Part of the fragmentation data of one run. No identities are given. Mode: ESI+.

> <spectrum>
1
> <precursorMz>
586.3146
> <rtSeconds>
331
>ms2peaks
mz: 122.0265, int: 17
mz: 140.0653, int: 16
mz: 164.0298, int: 15
mz: 215.1859, int: 16
mz: 253.1969, int: 15
mz: 254.1875, int: 16
mz: 255.2086, int: 30
mz: 263.2301, int: 18
mz: 365.2669, int: 49
mz: 472.3001, int: 17
mz: 548.2696, int: 21
mz: 568.2744, int: 16
mz: 569.3004, int: 18
mz: 579.2290, int: 15
mz: 580.2859, int: 25
mz: 582.2887, int: 15
mz: 584.2972, int: 55
mz: 586.3142, int: 999

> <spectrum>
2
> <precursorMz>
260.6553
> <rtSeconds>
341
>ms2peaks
mz: 108.0048, int: 126
mz: 109.0957, int: 74
mz: 126.0167, int: 999
mz: 128.0096, int: 77
mz: 131.0815, int: 82
mz: 133.0976, int: 899
mz: 134.0999, int: 130
mz: 145.0961, int: 88
mz: 147.1119, int: 107
mz: 157.0942, int: 73
mz: 161.0957, int: 75
mz: 161.1306, int: 176
mz: 163.1143, int: 74
mz: 171.1159, int: 81
mz: 173.0928, int: 244
mz: 175.1102, int: 146
mz: 187.1052, int: 72
mz: 255.1729, int: 76

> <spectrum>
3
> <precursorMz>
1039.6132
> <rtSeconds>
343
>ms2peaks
mz: 126.0203, int: 34
mz: 250.1086, int: 28
mz: 377.2845, int: 72
mz: 384.2137, int: 26
mz: 395.2952, int: 152
mz: 396.2972, int: 60
mz: 502.2972, int: 141
mz: 503.2948, int: 44
mz: 504.3062, int: 21
mz: 520.3063, int: 999
mz: 521.3117, int: 314
mz: 522.3068, int: 117
mz: 523.3014, int: 24
mz: 542.2898, int: 27
mz: 564.2764, int: 35

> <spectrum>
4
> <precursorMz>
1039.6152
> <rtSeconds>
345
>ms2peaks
mz: 199.1539, int: 44
mz: 317.1143, int: 40
mz: 377.2462, int: 53
mz: 377.2702, int: 63
mz: 395.2751, int: 152
mz: 395.2975, int: 134
mz: 502.2939, int: 180
mz: 503.3114, int: 52
mz: 504.2850, int: 39
mz: 520.3068, int: 999
mz: 521.2297, int: 47
mz: 521.3145, int: 394
mz: 522.3083, int: 138
mz: 542.2973, int: 55
mz: 564.2620, int: 67
mz: 576.2556, int: 57
mz: 586.3177, int: 40
mz: 587.2943, int: 44

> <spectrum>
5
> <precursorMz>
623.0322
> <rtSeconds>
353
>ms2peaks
mz: 269.9409, int: 71
mz: 289.9426, int: 108
mz: 331.9529, int: 131
mz: 351.9598, int: 150
mz: 393.9712, int: 230
mz: 413.9779, int: 187
mz: 415.9749, int: 167
mz: 455.9884, int: 247
mz: 475.9935, int: 265
mz: 477.9875, int: 406
mz: 521.2561, int: 204
mz: 539.2697, int: 105
mz: 540.0060, int: 991
mz: 541.0052, int: 108
mz: 557.2835, int: 151
mz: 558.0173, int: 406
mz: 575.2945, int: 110
mz: 623.0327, int: 999

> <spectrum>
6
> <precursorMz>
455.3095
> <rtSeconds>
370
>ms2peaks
mz: 161.1322, int: 59
mz: 165.0273, int: 54
mz: 199.1465, int: 52
mz: 215.1759, int: 57
mz: 369.1801, int: 51
mz: 452.3841, int: 115
mz: 453.2458, int: 67
mz: 453.3008, int: 178
mz: 455.3077, int: 999

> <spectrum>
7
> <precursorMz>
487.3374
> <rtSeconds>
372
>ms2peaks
mz: 107.0770, int: 39
mz: 130.0450, int: 136
mz: 176.0447, int: 48
mz: 184.0671, int: 40
mz: 241.1928, int: 47
mz: 255.1724, int: 44
mz: 336.2988, int: 39
mz: 485.3134, int: 42
mz: 487.3355, int: 999

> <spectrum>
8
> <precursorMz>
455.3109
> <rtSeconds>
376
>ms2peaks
mz: 130.0453, int: 53
mz: 138.0775, int: 46
mz: 140.0613, int: 31
mz: 197.1310, int: 27
mz: 222.1346, int: 26
mz: 223.1533, int: 26
mz: 233.1282, int: 30
mz: 264.2722, int: 27
mz: 277.1616, int: 26
mz: 400.3201, int: 26
mz: 453.2917, int: 48
mz: 455.3091, int: 999

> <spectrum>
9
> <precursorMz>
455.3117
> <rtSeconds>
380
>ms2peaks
mz: 95.0786, int: 104
mz: 97.0973, int: 46
mz: 109.0918, int: 43
mz: 117.0589, int: 40
mz: 135.1175, int: 60
mz: 147.1057, int: 46
mz: 175.1440, int: 56
mz: 225.1520, int: 44
mz: 254.1929, int: 40
mz: 255.2086, int: 109
mz: 256.2093, int: 63
mz: 361.2866, int: 39
mz: 397.2965, int: 77
mz: 398.3114, int: 57
mz: 452.3720, int: 81
mz: 453.2076, int: 53
mz: 453.2810, int: 86
mz: 455.3092, int: 999

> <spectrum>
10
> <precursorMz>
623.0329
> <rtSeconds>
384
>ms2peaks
mz: 274.9323, int: 75
mz: 289.9419, int: 69
mz: 291.9381, int: 62
mz: 329.9589, int: 75
mz: 331.9549, int: 141
mz: 349.9647, int: 62
mz: 351.9546, int: 94
mz: 393.9700, int: 288
mz: 413.9737, int: 166
mz: 415.9697, int: 135
mz: 455.9865, int: 218
mz: 457.9811, int: 104
mz: 475.9927, int: 283
mz: 477.9890, int: 428
mz: 540.0029, int: 999
mz: 541.0090, int: 90
mz: 558.0176, int: 363
mz: 623.0301, int: 739

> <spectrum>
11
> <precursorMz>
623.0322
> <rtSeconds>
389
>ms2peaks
mz: 125.9881, int: 76
mz: 287.9494, int: 75
mz: 290.9255, int: 74
mz: 331.9530, int: 164
mz: 333.9518, int: 78
mz: 351.9629, int: 69
mz: 393.9650, int: 224
mz: 413.9803, int: 177
mz: 415.9689, int: 128
mz: 455.9892, int: 230
mz: 457.9734, int: 71
mz: 475.9933, int: 243
mz: 477.9883, int: 478
mz: 478.9890, int: 92
mz: 540.0059, int: 955
mz: 541.0063, int: 89
mz: 558.0211, int: 227
mz: 623.0345, int: 999

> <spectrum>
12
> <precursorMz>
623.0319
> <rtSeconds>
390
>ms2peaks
mz: 269.9386, int: 61
mz: 289.9402, int: 79
mz: 291.9357, int: 60
mz: 329.9536, int: 71
mz: 331.9546, int: 163
mz: 351.9518, int: 99
mz: 393.9683, int: 201
mz: 413.9747, int: 190
mz: 415.9742, int: 105
mz: 455.9852, int: 165
mz: 457.9850, int: 77
mz: 475.9939, int: 258
mz: 477.9846, int: 360
mz: 478.9874, int: 58
mz: 540.0079, int: 999
mz: 541.0031, int: 135
mz: 558.0212, int: 303
mz: 623.0333, int: 769

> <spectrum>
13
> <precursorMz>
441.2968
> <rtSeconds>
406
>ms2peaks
mz: 95.0850, int: 37
mz: 97.0513, int: 29
mz: 101.0164, int: 37
mz: 109.0912, int: 32
mz: 139.0173, int: 29
mz: 145.1008, int: 45
mz: 149.0898, int: 36
mz: 174.0803, int: 38
mz: 203.1736, int: 29
mz: 268.1756, int: 35
mz: 378.2640, int: 30
mz: 441.2982, int: 999

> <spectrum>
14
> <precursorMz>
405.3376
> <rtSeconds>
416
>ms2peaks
mz: 105.0649, int: 60
mz: 107.0727, int: 92
mz: 147.1055, int: 76
mz: 157.0975, int: 53
mz: 159.0934, int: 87
mz: 161.1288, int: 100
mz: 184.0704, int: 999
mz: 185.0129, int: 69
mz: 185.0739, int: 138
mz: 185.1224, int: 68
mz: 191.1696, int: 54
mz: 202.1696, int: 53
mz: 255.2160, int: 74
mz: 258.2230, int: 68
mz: 264.2274, int: 112
mz: 264.2682, int: 480
mz: 265.2389, int: 63
mz: 273.2119, int: 57

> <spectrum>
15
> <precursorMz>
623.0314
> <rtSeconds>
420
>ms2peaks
mz: 184.0704, int: 169
mz: 287.9471, int: 78
mz: 331.9391, int: 131
mz: 351.9603, int: 74
mz: 353.9526, int: 74
mz: 391.9749, int: 79
mz: 393.9692, int: 248
mz: 413.9785, int: 115
mz: 415.9753, int: 147
mz: 455.9839, int: 316
mz: 457.9807, int: 86
mz: 475.9931, int: 223
mz: 477.9844, int: 384
mz: 478.9814, int: 85
mz: 540.0038, int: 957
mz: 541.0023, int: 144
mz: 558.0179, int: 312
mz: 623.0334, int: 999

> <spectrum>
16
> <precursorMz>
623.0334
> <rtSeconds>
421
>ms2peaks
mz: 184.0692, int: 147
mz: 269.9412, int: 77
mz: 289.9427, int: 82
mz: 331.9533, int: 101
mz: 351.9615, int: 80
mz: 369.2945, int: 134
mz: 393.9458, int: 131
mz: 393.9715, int: 136
mz: 395.9608, int: 81
mz: 413.9806, int: 146
mz: 415.9752, int: 120
mz: 455.9886, int: 190
mz: 475.9973, int: 220
mz: 477.9885, int: 389
mz: 540.0062, int: 999
mz: 541.0137, int: 157
mz: 558.0192, int: 324
mz: 623.0365, int: 953

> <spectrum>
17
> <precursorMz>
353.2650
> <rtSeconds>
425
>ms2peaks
mz: 95.0796, int: 36
mz: 104.1049, int: 22
mz: 109.0964, int: 35
mz: 124.9950, int: 174
mz: 157.9633, int: 22
mz: 184.0707, int: 999
mz: 185.0232, int: 23
mz: 185.0774, int: 67
mz: 216.9137, int: 24
mz: 256.2614, int: 37
mz: 264.2646, int: 639
mz: 265.2704, int: 141

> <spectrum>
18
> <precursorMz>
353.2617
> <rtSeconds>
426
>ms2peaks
mz: 98.9832, int: 59
mz: 119.0766, int: 46
mz: 124.9939, int: 51
mz: 137.0600, int: 27
mz: 184.0704, int: 999
mz: 185.0735, int: 28
mz: 215.1797, int: 23
mz: 256.2634, int: 24
mz: 264.2665, int: 613
mz: 265.2706, int: 105

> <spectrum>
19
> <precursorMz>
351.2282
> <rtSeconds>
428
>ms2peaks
mz: 95.0806, int: 30
mz: 109.0929, int: 36
mz: 111.0780, int: 30
mz: 116.9977, int: 27
mz: 124.9978, int: 111
mz: 142.0731, int: 30
mz: 157.0996, int: 25
mz: 184.0069, int: 53
mz: 184.0700, int: 999
mz: 185.0730, int: 98
mz: 193.1567, int: 27
mz: 194.1952, int: 27
mz: 256.2700, int: 32
mz: 264.1895, int: 45
mz: 264.2673, int: 535
mz: 265.2684, int: 71
mz: 293.2279, int: 29

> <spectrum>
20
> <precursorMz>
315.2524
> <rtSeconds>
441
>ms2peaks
mz: 124.9970, int: 192
mz: 149.1277, int: 43
mz: 159.0763, int: 36
mz: 184.0691, int: 999
mz: 186.0774, int: 37
mz: 205.1949, int: 83
mz: 216.1862, int: 41
mz: 228.2409, int: 61
mz: 236.2359, int: 495
mz: 237.2369, int: 127
mz: 251.2025, int: 42
mz: 264.2527, int: 94
mz: 271.0613, int: 38
mz: 279.2137, int: 42

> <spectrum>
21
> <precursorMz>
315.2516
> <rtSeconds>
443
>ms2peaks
mz: 95.0804, int: 31
mz: 109.0966, int: 30
mz: 124.9952, int: 116
mz: 133.9950, int: 20
mz: 161.1278, int: 21
mz: 184.0690, int: 999
mz: 185.0755, int: 65
mz: 228.2032, int: 41
mz: 236.1716, int: 24
mz: 236.2345, int: 457
mz: 237.2390, int: 65
mz: 264.2295, int: 46
mz: 264.2650, int: 297
mz: 265.2675, int: 75

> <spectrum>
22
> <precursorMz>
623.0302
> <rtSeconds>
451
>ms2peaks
mz: 287.9437, int: 63
mz: 289.9442, int: 96
mz: 329.9623, int: 102
mz: 331.9548, int: 139
mz: 351.9613, int: 192
mz: 353.9601, int: 98
mz: 371.9640, int: 70
mz: 393.9707, int: 225
mz: 395.9648, int: 82
mz: 413.9749, int: 157
mz: 415.9684, int: 137
mz: 455.9828, int: 213
mz: 475.9891, int: 242
mz: 477.9823, int: 383
mz: 540.0020, int: 999
mz: 540.9954, int: 138
mz: 558.0204, int: 337
mz: 623.0293, int: 840

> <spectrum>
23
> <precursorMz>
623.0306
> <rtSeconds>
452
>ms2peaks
mz: 204.9787, int: 81
mz: 245.9337, int: 72
mz: 247.9336, int: 94
mz: 289.9433, int: 127
mz: 311.9430, int: 79
mz: 331.9514, int: 121
mz: 351.9585, int: 80
mz: 393.9665, int: 264
mz: 395.9678, int: 72
mz: 413.9771, int: 206
mz: 415.9675, int: 155
mz: 455.9860, int: 243
mz: 475.9904, int: 306
mz: 477.9845, int: 364
mz: 540.0048, int: 934
mz: 541.0099, int: 141
mz: 558.0169, int: 426
mz: 623.0308, int: 999

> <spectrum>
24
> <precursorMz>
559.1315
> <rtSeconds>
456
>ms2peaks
mz: 126.0187, int: 21
mz: 184.0705, int: 15
mz: 187.1573, int: 14
mz: 220.0569, int: 16
mz: 223.0557, int: 19
mz: 225.0563, int: 18
mz: 226.0354, int: 18
mz: 248.1006, int: 15
mz: 255.2069, int: 16
mz: 285.0109, int: 16
mz: 299.0594, int: 19
mz: 300.0447, int: 16
mz: 301.0564, int: 15
mz: 397.3208, int: 16
mz: 504.2715, int: 16
mz: 504.3168, int: 36
mz: 505.3124, int: 17
mz: 559.1308, int: 999

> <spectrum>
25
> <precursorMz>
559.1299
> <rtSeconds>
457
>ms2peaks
mz: 126.0176, int: 18
mz: 189.1608, int: 11
mz: 213.1640, int: 18
mz: 220.0598, int: 12
mz: 223.0596, int: 16
mz: 225.0343, int: 14
mz: 225.0632, int: 15
mz: 227.0311, int: 14
mz: 241.1843, int: 10
mz: 250.1144, int: 15
mz: 253.1905, int: 11
mz: 271.1984, int: 10
mz: 301.0602, int: 14
mz: 357.0507, int: 11
mz: 397.3156, int: 11
mz: 504.3163, int: 17
mz: 505.3190, int: 11
mz: 559.1297, int: 999

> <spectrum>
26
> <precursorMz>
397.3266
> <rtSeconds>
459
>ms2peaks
mz: 98.9792, int: 42
mz: 105.0608, int: 43
mz: 121.0931, int: 40
mz: 135.0003, int: 48
mz: 161.1384, int: 41
mz: 173.1347, int: 43
mz: 184.0300, int: 57
mz: 184.0716, int: 360
mz: 185.0617, int: 42
mz: 185.0791, int: 55
mz: 258.0033, int: 42
mz: 264.2667, int: 266
mz: 278.0908, int: 40
mz: 293.3009, int: 42
mz: 341.1093, int: 52
mz: 397.3267, int: 999

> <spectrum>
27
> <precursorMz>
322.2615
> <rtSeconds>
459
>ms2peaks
mz: 95.0847, int: 46
mz: 109.0966, int: 33
mz: 124.9962, int: 148
mz: 184.0700, int: 999
mz: 185.0653, int: 47
mz: 185.0846, int: 78
mz: 194.1981, int: 31
mz: 236.2431, int: 119
mz: 250.2468, int: 320
mz: 251.2545, int: 125
mz: 264.2650, int: 131

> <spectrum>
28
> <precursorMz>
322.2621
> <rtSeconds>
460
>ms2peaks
mz: 95.0804, int: 40
mz: 98.9719, int: 32
mz: 124.9939, int: 253
mz: 149.1294, int: 54
mz: 184.0701, int: 999
mz: 185.0703, int: 94
mz: 221.2197, int: 34
mz: 236.2377, int: 97
mz: 250.1685, int: 33
mz: 250.2498, int: 391
mz: 251.2557, int: 96
mz: 264.2690, int: 77

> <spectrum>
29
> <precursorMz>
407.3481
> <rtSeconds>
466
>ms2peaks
mz: 124.9913, int: 39
mz: 134.9955, int: 27
mz: 184.0710, int: 999
mz: 185.0717, int: 62
mz: 191.0266, int: 28
mz: 264.2661, int: 427
mz: 265.2252, int: 24
mz: 265.2717, int: 145

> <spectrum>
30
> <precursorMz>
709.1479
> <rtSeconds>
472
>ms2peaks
mz: 124.9981, int: 37
mz: 184.0137, int: 24
mz: 184.0699, int: 999
mz: 185.0707, int: 129
mz: 186.0777, int: 31

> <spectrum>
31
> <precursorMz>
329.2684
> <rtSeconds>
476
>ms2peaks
mz: 124.9959, int: 66
mz: 184.0706, int: 999
mz: 185.0735, int: 29
mz: 228.2302, int: 24
mz: 250.2488, int: 25
mz: 264.2172, int: 45
mz: 264.2653, int: 520
mz: 265.2724, int: 121
mz: 266.2681, int: 28
mz: 327.0701, int: 25

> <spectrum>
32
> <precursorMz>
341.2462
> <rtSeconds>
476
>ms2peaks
mz: 98.9796, int: 58
mz: 124.9959, int: 113
mz: 184.0696, int: 999
mz: 185.0723, int: 226
mz: 186.0736, int: 72
mz: 228.2085, int: 21
mz: 229.2321, int: 20
mz: 237.2377, int: 27
mz: 264.2258, int: 39
mz: 264.2673, int: 450
mz: 265.2099, int: 23
mz: 265.2668, int: 278
mz: 266.2717, int: 22

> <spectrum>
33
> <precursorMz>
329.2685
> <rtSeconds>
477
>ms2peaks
mz: 124.9923, int: 50
mz: 184.0109, int: 27
mz: 184.0706, int: 999
mz: 185.0722, int: 68
mz: 264.2654, int: 615
mz: 265.2705, int: 105

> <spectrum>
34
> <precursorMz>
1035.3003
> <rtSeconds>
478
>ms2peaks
mz: 184.0678, int: 41
mz: 638.4537, int: 182
mz: 639.4590, int: 82
mz: 697.5237, int: 999
mz: 698.3630, int: 22
mz: 698.5279, int: 400
mz: 699.5371, int: 110

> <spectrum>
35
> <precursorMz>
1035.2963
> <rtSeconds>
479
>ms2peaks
mz: 184.0711, int: 47
mz: 514.4604, int: 31
mz: 515.4676, int: 22
mz: 638.4514, int: 177
mz: 639.4570, int: 58
mz: 640.4377, int: 24
mz: 640.4724, int: 20
mz: 697.3235, int: 26
mz: 697.3917, int: 44
mz: 697.5231, int: 999
mz: 698.5258, int: 491
mz: 699.5293, int: 124

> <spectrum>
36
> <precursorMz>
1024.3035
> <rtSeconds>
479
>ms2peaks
mz: 184.0695, int: 999
mz: 185.0741, int: 56
mz: 638.4486, int: 72
mz: 639.4094, int: 29
mz: 639.4532, int: 37
mz: 675.5447, int: 284
mz: 676.5448, int: 136
mz: 697.5262, int: 381
mz: 698.5278, int: 126
mz: 699.5257, int: 44

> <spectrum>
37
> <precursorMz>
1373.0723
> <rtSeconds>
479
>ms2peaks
mz: 184.0691, int: 61
mz: 638.4498, int: 153
mz: 639.4489, int: 60
mz: 640.4549, int: 21
mz: 697.5246, int: 999
mz: 698.5269, int: 418
mz: 699.5289, int: 94
mz: 700.5375, int: 22
mz: 1373.0623, int: 72

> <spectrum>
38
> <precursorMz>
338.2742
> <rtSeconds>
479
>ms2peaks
mz: 124.9955, int: 72
mz: 184.0697, int: 999
mz: 185.0746, int: 54
mz: 228.2293, int: 22
mz: 264.2654, int: 605
mz: 265.2679, int: 116

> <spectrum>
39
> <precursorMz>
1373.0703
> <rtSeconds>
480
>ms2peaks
mz: 184.0689, int: 60
mz: 638.4478, int: 95
mz: 639.4292, int: 25
mz: 639.4594, int: 28
mz: 675.5314, int: 26
mz: 697.3542, int: 32
mz: 697.5245, int: 999
mz: 698.5283, int: 387
mz: 699.5290, int: 97
mz: 700.5477, int: 24
mz: 1373.0707, int: 189

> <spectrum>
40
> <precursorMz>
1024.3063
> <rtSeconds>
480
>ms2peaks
mz: 184.0697, int: 999
mz: 185.0736, int: 78
mz: 514.4581, int: 21
mz: 638.4474, int: 96
mz: 639.4574, int: 37
mz: 675.5435, int: 276
mz: 676.5358, int: 120
mz: 677.5450, int: 47
mz: 697.5239, int: 486
mz: 698.5291, int: 179
mz: 699.5368, int: 45

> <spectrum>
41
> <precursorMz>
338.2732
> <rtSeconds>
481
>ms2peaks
mz: 124.9954, int: 76
mz: 184.0695, int: 999
mz: 185.0731, int: 59
mz: 228.2273, int: 28
mz: 236.2322, int: 23
mz: 264.2657, int: 538
mz: 265.2694, int: 113

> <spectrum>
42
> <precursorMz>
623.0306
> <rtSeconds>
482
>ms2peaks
mz: 269.9344, int: 93
mz: 289.9482, int: 91
mz: 323.2585, int: 82
mz: 331.9444, int: 89
mz: 351.9610, int: 109
mz: 393.9688, int: 278
mz: 413.9689, int: 120
mz: 415.9648, int: 133
mz: 455.9837, int: 253
mz: 457.9758, int: 163
mz: 475.9629, int: 94
mz: 475.9949, int: 191
mz: 477.9873, int: 326
mz: 540.0110, int: 999
mz: 540.9791, int: 115
mz: 541.0154, int: 136
mz: 558.0152, int: 379
mz: 623.0322, int: 819

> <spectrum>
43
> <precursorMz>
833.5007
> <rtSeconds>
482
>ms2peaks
mz: 146.9781, int: 395
mz: 184.0711, int: 999
mz: 185.0766, int: 112
mz: 514.4587, int: 497
mz: 515.4588, int: 127
mz: 638.4449, int: 482
mz: 639.4472, int: 154
mz: 640.4603, int: 66
mz: 649.5120, int: 135
mz: 650.5140, int: 112
mz: 652.5993, int: 366
mz: 653.6066, int: 132
mz: 697.5211, int: 371
mz: 698.5300, int: 240
mz: 773.5105, int: 91
mz: 776.6032, int: 401
mz: 777.5928, int: 113
mz: 778.6042, int: 74

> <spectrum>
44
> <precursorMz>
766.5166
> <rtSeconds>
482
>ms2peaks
mz: 146.9773, int: 231
mz: 164.9935, int: 56
mz: 184.0423, int: 78
mz: 184.0706, int: 413
mz: 185.0741, int: 64
mz: 514.4579, int: 999
mz: 515.4588, int: 374
mz: 516.4645, int: 121
mz: 585.5109, int: 59
mz: 638.3495, int: 65
mz: 638.4536, int: 969
mz: 639.4576, int: 375
mz: 640.4550, int: 67
mz: 652.6004, int: 180
mz: 697.5248, int: 706
mz: 698.5374, int: 202
mz: 709.5047, int: 137
mz: 710.5306, int: 109

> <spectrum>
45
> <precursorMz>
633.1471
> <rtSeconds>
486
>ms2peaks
mz: 184.0677, int: 6
mz: 223.0621, int: 10
mz: 225.0197, int: 6
mz: 225.0517, int: 7
mz: 226.9593, int: 6
mz: 264.2641, int: 13
mz: 285.0071, int: 11
mz: 286.0048, int: 9
mz: 287.0137, int: 7
mz: 288.0156, int: 6
mz: 299.0647, int: 6
mz: 301.0548, int: 9
mz: 356.0770, int: 9
mz: 357.0704, int: 21
mz: 358.0699, int: 13
mz: 362.0051, int: 6
mz: 362.0332, int: 6
mz: 633.1505, int: 999

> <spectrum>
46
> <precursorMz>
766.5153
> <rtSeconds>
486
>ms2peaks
mz: 146.9793, int: 61
mz: 184.0726, int: 322
mz: 185.0733, int: 61
mz: 226.9506, int: 43
mz: 514.4530, int: 205
mz: 515.4647, int: 113
mz: 563.5353, int: 51
mz: 627.5270, int: 74
mz: 638.3691, int: 112
mz: 638.4515, int: 606
mz: 639.4532, int: 217
mz: 697.5298, int: 999
mz: 698.4516, int: 69
mz: 698.5280, int: 315
mz: 699.4982, int: 51
mz: 699.5367, int: 81
mz: 709.5173, int: 80
mz: 710.4971, int: 49

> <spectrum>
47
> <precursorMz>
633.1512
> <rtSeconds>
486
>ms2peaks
mz: 184.0750, int: 7
mz: 223.0596, int: 13
mz: 225.0552, int: 12
mz: 226.9532, int: 10
mz: 284.9837, int: 8
mz: 286.0154, int: 7
mz: 287.0108, int: 6
mz: 299.0595, int: 7
mz: 300.0607, int: 8
mz: 301.0606, int: 11
mz: 355.0610, int: 13
mz: 356.0702, int: 15
mz: 357.0587, int: 12
mz: 358.0661, int: 9
mz: 359.0327, int: 8
mz: 359.0727, int: 9
mz: 373.0907, int: 7
mz: 633.1492, int: 999

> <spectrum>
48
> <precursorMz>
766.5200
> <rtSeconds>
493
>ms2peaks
mz: 146.9778, int: 423
mz: 184.0719, int: 999
mz: 185.0660, int: 103
mz: 307.2972, int: 60
mz: 492.4771, int: 72
mz: 493.4660, int: 69
mz: 514.3534, int: 59
mz: 514.4601, int: 689
mz: 515.4600, int: 222
mz: 563.5372, int: 59
mz: 638.4503, int: 694
mz: 639.4531, int: 174
mz: 640.4413, int: 122
mz: 653.5895, int: 75
mz: 697.5287, int: 384
mz: 698.5248, int: 307
mz: 699.5254, int: 107
mz: 709.5035, int: 85

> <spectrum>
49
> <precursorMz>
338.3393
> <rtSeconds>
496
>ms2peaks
mz: 95.0783, int: 57
mz: 97.0933, int: 51
mz: 100.0693, int: 70
mz: 107.0782, int: 80
mz: 109.0955, int: 56
mz: 121.0963, int: 84
mz: 124.9939, int: 170
mz: 125.0944, int: 64
mz: 128.1004, int: 46
mz: 135.1090, int: 109
mz: 149.1287, int: 61
mz: 184.0700, int: 999
mz: 185.0736, int: 93
mz: 264.2646, int: 535
mz: 265.2671, int: 129
mz: 296.3291, int: 89
mz: 321.3148, int: 47
mz: 338.3345, int: 66

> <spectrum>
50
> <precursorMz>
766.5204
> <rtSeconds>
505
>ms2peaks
mz: 146.9772, int: 449
mz: 184.0686, int: 999
mz: 185.0693, int: 180
mz: 186.0832, int: 146
mz: 200.9489, int: 147
mz: 226.9516, int: 150
mz: 514.3983, int: 138
mz: 514.4575, int: 662
mz: 515.4158, int: 180
mz: 515.4614, int: 289
mz: 563.5192, int: 119
mz: 638.4448, int: 559
mz: 639.4418, int: 222
mz: 640.4534, int: 111
mz: 697.5067, int: 419
mz: 698.5409, int: 240
mz: 709.4514, int: 115
mz: 709.5085, int: 226

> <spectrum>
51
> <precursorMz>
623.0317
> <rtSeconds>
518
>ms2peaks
mz: 125.9919, int: 74
mz: 216.9212, int: 65
mz: 269.9229, int: 78
mz: 287.9485, int: 76
mz: 289.9433, int: 123
mz: 309.9519, int: 68
mz: 331.9529, int: 147
mz: 333.9456, int: 68
mz: 353.9424, int: 93
mz: 393.9674, int: 199
mz: 413.9790, int: 113
mz: 415.9707, int: 189
mz: 455.9831, int: 177
mz: 475.9908, int: 353
mz: 477.9888, int: 352
mz: 540.0026, int: 999
mz: 558.0112, int: 328
mz: 623.0399, int: 792

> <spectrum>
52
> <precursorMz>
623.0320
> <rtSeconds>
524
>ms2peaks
mz: 226.9491, int: 102
mz: 269.9236, int: 115
mz: 289.9450, int: 119
mz: 331.9518, int: 202
mz: 349.9709, int: 133
mz: 393.9688, int: 336
mz: 413.9738, int: 200
mz: 415.9711, int: 167
mz: 455.9815, int: 284
mz: 475.9930, int: 207
mz: 477.9532, int: 204
mz: 477.9946, int: 527
mz: 539.9349, int: 193
mz: 540.0016, int: 972
mz: 541.0065, int: 103
mz: 542.0088, int: 122
mz: 558.0089, int: 304
mz: 623.0358, int: 999

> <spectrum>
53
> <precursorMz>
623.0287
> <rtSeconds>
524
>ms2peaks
mz: 216.9225, int: 107
mz: 226.9604, int: 117
mz: 331.9476, int: 186
mz: 351.9591, int: 120
mz: 353.9511, int: 100
mz: 393.9717, int: 321
mz: 395.9538, int: 140
mz: 413.9593, int: 177
mz: 415.9746, int: 153
mz: 455.9865, int: 232
mz: 475.9934, int: 242
mz: 477.9934, int: 494
mz: 478.9723, int: 110
mz: 539.8952, int: 104
mz: 540.0104, int: 999
mz: 558.0112, int: 282
mz: 559.0189, int: 90
mz: 623.0295, int: 884

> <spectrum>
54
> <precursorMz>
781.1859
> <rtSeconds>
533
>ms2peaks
mz: 146.9789, int: 10
mz: 167.0530, int: 6
mz: 184.0713, int: 17
mz: 223.0540, int: 6
mz: 225.0436, int: 8
mz: 299.0612, int: 16
mz: 300.0534, int: 10
mz: 301.0579, int: 7
mz: 355.0714, int: 15
mz: 356.0660, int: 15
mz: 357.0599, int: 16
mz: 359.0289, int: 10
mz: 360.0196, int: 10
mz: 361.0171, int: 7
mz: 371.1013, int: 8
mz: 373.0870, int: 7
mz: 430.0921, int: 8
mz: 781.1859, int: 999

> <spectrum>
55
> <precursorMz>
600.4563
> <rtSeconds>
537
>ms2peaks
mz: 158.9551, int: 53
mz: 176.0558, int: 35
mz: 200.9522, int: 142
mz: 226.9467, int: 151
mz: 258.9641, int: 38
mz: 532.3039, int: 33
mz: 532.3755, int: 95
mz: 532.4672, int: 999
mz: 533.4662, int: 305
mz: 534.4645, int: 63

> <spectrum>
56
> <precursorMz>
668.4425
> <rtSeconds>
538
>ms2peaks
mz: 145.1009, int: 41
mz: 158.9638, int: 75
mz: 162.9967, int: 36
mz: 192.9191, int: 35
mz: 200.9480, int: 110
mz: 226.9466, int: 240
mz: 276.2287, int: 60
mz: 284.8125, int: 37
mz: 311.2876, int: 58
mz: 373.1714, int: 37
mz: 532.4659, int: 999
mz: 533.4150, int: 76
mz: 533.4660, int: 230
mz: 533.5886, int: 37
mz: 534.4637, int: 75
mz: 602.2762, int: 62
mz: 602.3143, int: 108
mz: 665.4842, int: 86

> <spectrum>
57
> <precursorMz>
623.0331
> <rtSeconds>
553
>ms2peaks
mz: 145.9895, int: 106
mz: 216.9221, int: 108
mz: 226.9510, int: 106
mz: 289.9481, int: 95
mz: 290.9218, int: 122
mz: 340.3516, int: 97
mz: 393.9666, int: 247
mz: 413.9610, int: 178
mz: 415.9485, int: 105
mz: 455.9894, int: 288
mz: 456.9643, int: 106
mz: 475.9908, int: 190
mz: 477.9768, int: 305
mz: 539.9973, int: 888
mz: 540.9738, int: 116
mz: 541.0183, int: 172
mz: 558.0193, int: 270
mz: 623.0269, int: 999

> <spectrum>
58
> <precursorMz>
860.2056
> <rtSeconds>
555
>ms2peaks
mz: 856.0552, int: 39
mz: 856.2065, int: 513
mz: 857.2029, int: 999
mz: 858.0075, int: 33
mz: 858.2049, int: 864
mz: 860.2057, int: 221

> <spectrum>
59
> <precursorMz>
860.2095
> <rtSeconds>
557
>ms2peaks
mz: 216.9187, int: 29
mz: 226.8952, int: 36
mz: 226.9517, int: 38
mz: 255.9788, int: 25
mz: 284.8902, int: 34
mz: 375.2347, int: 27
mz: 856.2131, int: 735
mz: 856.6848, int: 27
mz: 856.7388, int: 27
mz: 856.9303, int: 50
mz: 856.9821, int: 43
mz: 857.2045, int: 999
mz: 857.6847, int: 26
mz: 857.8458, int: 27
mz: 857.9413, int: 42
mz: 858.0427, int: 104
mz: 858.2054, int: 777
mz: 860.2053, int: 193

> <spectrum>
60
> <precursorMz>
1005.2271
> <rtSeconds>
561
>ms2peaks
mz: 216.9157, int: 34
mz: 223.0592, int: 40
mz: 226.9148, int: 59
mz: 226.9537, int: 99
mz: 270.9821, int: 33
mz: 281.0530, int: 28
mz: 297.0854, int: 26
mz: 299.0587, int: 25
mz: 356.0357, int: 27
mz: 356.0653, int: 46
mz: 362.9341, int: 48
mz: 372.1008, int: 29
mz: 373.0855, int: 32
mz: 410.9124, int: 25
mz: 430.9032, int: 30
mz: 460.8878, int: 39
mz: 634.8144, int: 30
mz: 1005.2297, int: 999

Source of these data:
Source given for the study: animalia
MS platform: maXis
Preparation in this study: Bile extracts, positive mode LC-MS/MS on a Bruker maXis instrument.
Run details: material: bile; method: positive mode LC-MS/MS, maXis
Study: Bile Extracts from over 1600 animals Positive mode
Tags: Bile Acids, Animals, Bile Salts
